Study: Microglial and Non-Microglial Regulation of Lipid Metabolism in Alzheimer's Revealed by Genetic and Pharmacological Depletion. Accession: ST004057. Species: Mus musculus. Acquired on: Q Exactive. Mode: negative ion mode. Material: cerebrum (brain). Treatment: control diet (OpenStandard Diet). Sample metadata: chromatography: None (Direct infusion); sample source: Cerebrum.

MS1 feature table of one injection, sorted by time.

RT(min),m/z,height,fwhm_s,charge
3.73,812.578,1.1e4,6,-
3.75,875.926,7.6e4,5,-
3.75,619.414,5.8e4,6,2
3.75,906.632,3.6e4,3,-
3.75,904.616,3.6e4,3,3
3.75,749.492,3.2e4,3,2
3.75,826.432,3.2e4,4,-
3.75,862.605,2.7e4,5,-
3.75,761.491,2.6e4,7,2
3.75,734.938,2.6e4,5,-
3.75,893.427,2.3e4,3,-
3.75,886.604,2.3e4,6,-
3.75,764.521,2.1e4,7,1
3.75,788.524,1.9e4,6,-
3.75,806.544,1.8e4,4,-
3.75,760.484,1.7e4,4,-
3.75,735.978,1.5e4,7,-
3.75,727.507,1.5e4,5,-
3.76,825.929,9.0e4,6,-
3.76,576.952,8.2e4,5,-
3.76,746.511,8.0e4,2,-
3.76,849.545,7.9e4,2,1
3.76,974.785,7.8e4,2,1
3.76,760.511,7.8e4,2,-
3.76,762.505,7.5e4,2,1
3.76,774.542,7.4e4,2,1
3.76,908.921,7.2e4,5,-
3.76,942.923,6.3e4,5,-
3.76,804.516,6.0e4,2,1
3.76,832.547,5.9e4,2,1
3.76,759.938,5.8e4,5,-
3.76,567.434,5.8e4,2,-
3.76,804.573,5.7e4,2,1
3.76,608.283,5.6e4,2,1
3.76,975.918,5.2e4,5,-
3.76,634.946,5.2e4,6,-
3.76,794.948,5.2e4,2,-
3.76,710.949,5.2e4,4,-
3.76,878.494,5.2e4,2,-
3.76,659.548,5.2e4,2,-
